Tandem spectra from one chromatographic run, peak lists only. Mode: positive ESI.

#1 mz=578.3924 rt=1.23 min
184.0738 = 16
502.3306 = 6
520.3408 = 100
578.3942 = 11

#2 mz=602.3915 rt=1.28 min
104.1075 = 3
184.0738 = 11
526.3317 = 5
544.3408 = 100
602.3968 = 11

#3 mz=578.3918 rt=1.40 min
184.0715 = 11
451.1644 = 3
502.3299 = 6
518.3229 = 2
520.3401 = 100
561.2733 = 3
578.3922 = 12

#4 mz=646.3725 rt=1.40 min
100.1118 = 6
119.0841 = 6
133.0630 = 2
133.0862 = 1
135.0821 = 1
279.1171 = 2
413.1960 = 4
427.1673 = 1
459.2789 = 1
460.2668 = 1
460.3047 = 1
461.2845 = 4
495.2371 = 1
528.2812 = 1
547.2704 = 10
587.2885 = 1
616.3066 = 1
646.3722 = 100

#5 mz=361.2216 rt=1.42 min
69.0003 = 6
111.0095 = 31
129.0169 = 100
133.0631 = 8
139.0038 = 20
163.0681 = 7
164.0803 = 9
173.1363 = 5
185.0779 = 100
189.1217 = 4
189.1363 = 3
213.0782 = 3
240.9904 = 18
259.1497 = 62
278.1911 = 5
287.1488 = 5
301.0449 = 14

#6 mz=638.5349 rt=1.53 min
83.0867 = 1
100.1123 = 15
184.0743 = 9
300.2896 = 2
371.2263 = 1
419.1801 = 3
425.2153 = 1
431.1967 = 1
459.2434 = 2
475.2232 = 1
478.2552 = 5
478.2700 = 2
496.3393 = 12
518.3172 = 3
521.4254 = 2
534.2870 = 30
539.4208 = 1
578.2708 = 2
578.3162 = 1
578.3768 = 9
580.4022 = 1
592.3401 = 2
603.3453 = 1
621.3159 = 3
621.3316 = 1
621.4759 = 1
636.5250 = 1
638.5281 = 100

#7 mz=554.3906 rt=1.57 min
104.1066 = 3
184.0732 = 15
478.3279 = 6
496.3398 = 100
554.3926 = 11

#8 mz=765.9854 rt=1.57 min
104.1073 = 3
459.2499 = 29
518.3209 = 100
765.9917 = 21

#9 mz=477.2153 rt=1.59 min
117.0029 = 5
117.0140 = 5
147.0139 = 4
165.0292 = 10
183.0402 = 21
228.9990 = 49
379.1104 = 3
432.2225 = 7
435.1678 = 100
477.2151 = 42

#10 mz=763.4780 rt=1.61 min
104.1064 = 6
313.2729 = 1
459.2418 = 1
478.3316 = 4
485.7877 = 1
510.3557 = 1
511.3510 = 1
515.3071 = 4
515.8098 = 8
518.3244 = 3
519.3306 = 1
534.2812 = 2
616.1730 = 14
616.2005 = 1
618.1906 = 3
701.2690 = 1
763.4783 = 100

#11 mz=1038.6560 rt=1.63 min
104.1103 = 1
459.2517 = 6
496.3514 = 3
497.3477 = 1
518.3207 = 57
519.3198 = 3
519.3393 = 2
520.3298 = 4
528.3676 = 1
534.2798 = 1
542.3229 = 5
544.3316 = 9
568.3383 = 2
616.1841 = 3
763.4859 = 1
829.3992 = 2
976.4952 = 1
1013.6603 = 4
1038.6561 = 100

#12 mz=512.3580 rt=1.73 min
89.0613 = 11
100.1110 = 3
133.0873 = 25
177.1119 = 22
184.0727 = 50
185.0753 = 21
186.0767 = 23
239.1466 = 8
283.1707 = 3
301.2731 = 4
327.2033 = 95
459.3943 = 10
467.2430 = 3
477.3728 = 10
477.3998 = 10
494.3633 = 15
495.3968 = 100
510.7829 = 5
512.3570 = 83

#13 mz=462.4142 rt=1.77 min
59.0600 = 1
73.0500 = 1
83.0836 = 1
83.0885 = 2
100.1126 = 32
119.0848 = 2
195.1203 = 2
207.0344 = 1
281.1801 = 5
282.1841 = 6
333.0695 = 1
333.0842 = 1
341.0180 = 10
342.2050 = 2
343.2049 = 2
363.3113 = 3
379.2283 = 2
389.1064 = 2
401.1983 = 2
402.2060 = 10
402.2364 = 3
427.2942 = 2
429.0925 = 6
434.1533 = 3
445.1379 = 4
445.1999 = 4
445.2217 = 7
462.4156 = 100

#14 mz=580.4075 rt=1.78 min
104.1073 = 2
184.0728 = 12
504.3440 = 7
522.3558 = 100
580.4091 = 13

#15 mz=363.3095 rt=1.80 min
57.0735 = 7
89.0568 = 15
195.1219 = 38
242.9815 = 5
251.0411 = 54
303.2146 = 100
304.2231 = 21

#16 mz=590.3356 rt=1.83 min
100.1112 = 5
165.0276 = 3
183.0426 = 7
184.0709 = 2
229.0022 = 24
379.1057 = 7
435.1697 = 100
491.2304 = 25
510.4367 = 4
532.3511 = 3
590.3383 = 75

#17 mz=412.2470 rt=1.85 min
55.0576 = 5
83.0866 = 13
100.1140 = 62
412.2450 = 100

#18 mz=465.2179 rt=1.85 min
119.0891 = 13
131.0815 = 6
149.0520 = 9
165.0511 = 6
165.0719 = 4
189.0652 = 3
195.1174 = 3
197.0711 = 5
209.1375 = 3
220.1198 = 39
222.1344 = 16
223.1494 = 8
225.0711 = 8
235.1463 = 100
237.1662 = 39
259.0157 = 19
281.1069 = 29
299.1196 = 14
331.1437 = 42
405.1718 = 16
465.2146 = 19

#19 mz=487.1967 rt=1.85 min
219.0567 = 100
353.1250 = 96

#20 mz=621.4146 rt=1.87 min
101.1079 = 1
104.1081 = 1
184.0738 = 2
259.0116 = 1
341.1786 = 1
465.1695 = 1
465.1978 = 1
466.1828 = 4
502.2489 = 1
504.3538 = 1
522.2488 = 1
522.3560 = 11
561.3009 = 1
619.4318 = 1
621.4163 = 100

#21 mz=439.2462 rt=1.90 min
133.0662 = 2
135.0793 = 6
159.1140 = 3
207.1024 = 4
305.1812 = 3
319.1952 = 100
320.1959 = 2
379.2141 = 17
439.2480 = 35

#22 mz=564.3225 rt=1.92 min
83.0853 = 1
100.1136 = 22
119.0855 = 5
131.0847 = 5
195.1154 = 2
216.1723 = 2
220.1210 = 10
220.1404 = 3
223.1481 = 10
235.1473 = 43
237.1628 = 13
281.1079 = 2
313.1370 = 14
321.2045 = 3
331.1491 = 23
340.2545 = 2
413.2005 = 7
435.1817 = 4
465.2135 = 4
465.2344 = 10
503.3043 = 4
504.2695 = 8
547.2673 = 14
564.3296 = 100

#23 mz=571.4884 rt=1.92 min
89.0606 = 18
90.0635 = 3
133.0860 = 30
134.0896 = 10
177.1120 = 17
178.1150 = 6
221.1366 = 5
222.1437 = 3
283.1732 = 4
284.1825 = 2
327.2038 = 4
328.2068 = 4
371.2278 = 77
372.2321 = 100
511.3045 = 2
512.2833 = 5
513.3599 = 8
540.3176 = 2
554.4357 = 26

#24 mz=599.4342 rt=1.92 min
59.0647 = 13
97.0759 = 3
104.1038 = 25
163.1097 = 22
179.1082 = 5
184.0722 = 5
219.1741 = 78
319.1948 = 100
364.1996 = 23
436.2335 = 11
436.2541 = 11
470.2328 = 72
473.2567 = 15
492.3236 = 12
492.3408 = 4
500.2928 = 16
554.4340 = 12
581.2579 = 13
599.4343 = 19

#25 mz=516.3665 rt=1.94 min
86.0981 = 1
100.1102 = 2
104.1071 = 5
119.0894 = 2
149.1308 = 1
161.0122 = 4
327.2856 = 7
333.2933 = 2
401.0776 = 4
413.2624 = 3
417.2130 = 2
457.2860 = 41
457.3146 = 3
516.3644 = 100

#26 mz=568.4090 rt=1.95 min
104.1071 = 3
184.0733 = 13
492.3426 = 8
510.3544 = 100
568.4067 = 14

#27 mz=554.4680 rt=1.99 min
100.1119 = 2
133.0869 = 5
184.0736 = 6
184.0848 = 2
223.0537 = 8
297.2362 = 2
327.2028 = 19
349.3141 = 3
397.0618 = 3
420.1916 = 4
451.2172 = 38
456.1460 = 3
457.1419 = 9
478.3179 = 3
496.3357 = 15
496.3547 = 16
497.3422 = 3
509.1761 = 5
509.1923 = 19
510.3491 = 12
513.2050 = 6
513.2188 = 3
537.4192 = 6
552.5008 = 4
554.4642 = 100

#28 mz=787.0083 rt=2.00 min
473.2627 = 38
510.3525 = 13
532.3396 = 100
787.0200 = 36

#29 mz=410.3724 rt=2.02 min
57.0699 = 11
59.0624 = 93
100.1088 = 15
143.1527 = 26
165.0966 = 38
251.1607 = 35
265.1755 = 24
280.2000 = 62
322.2386 = 26
369.2090 = 14
375.2966 = 100
410.3664 = 86

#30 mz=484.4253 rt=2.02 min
89.0602 = 13
90.0666 = 6
91.0640 = 2
133.0851 = 29
134.0908 = 13
135.0951 = 9
177.1091 = 7
178.1169 = 12
179.1122 = 3
179.1282 = 2
189.1634 = 4
195.1181 = 3
196.1305 = 7
221.1296 = 3
283.1743 = 61
284.1771 = 87
285.1824 = 100
411.2626 = 2
431.3527 = 3
439.2497 = 2
449.3750 = 7
467.3511 = 2
467.3846 = 66
482.8568 = 5

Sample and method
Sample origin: Homo sapiens
Material: plasma
Method: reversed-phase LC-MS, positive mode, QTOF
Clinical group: scleroderma, high risk, borderline pulmonary pressures
Treatment: rest
Study: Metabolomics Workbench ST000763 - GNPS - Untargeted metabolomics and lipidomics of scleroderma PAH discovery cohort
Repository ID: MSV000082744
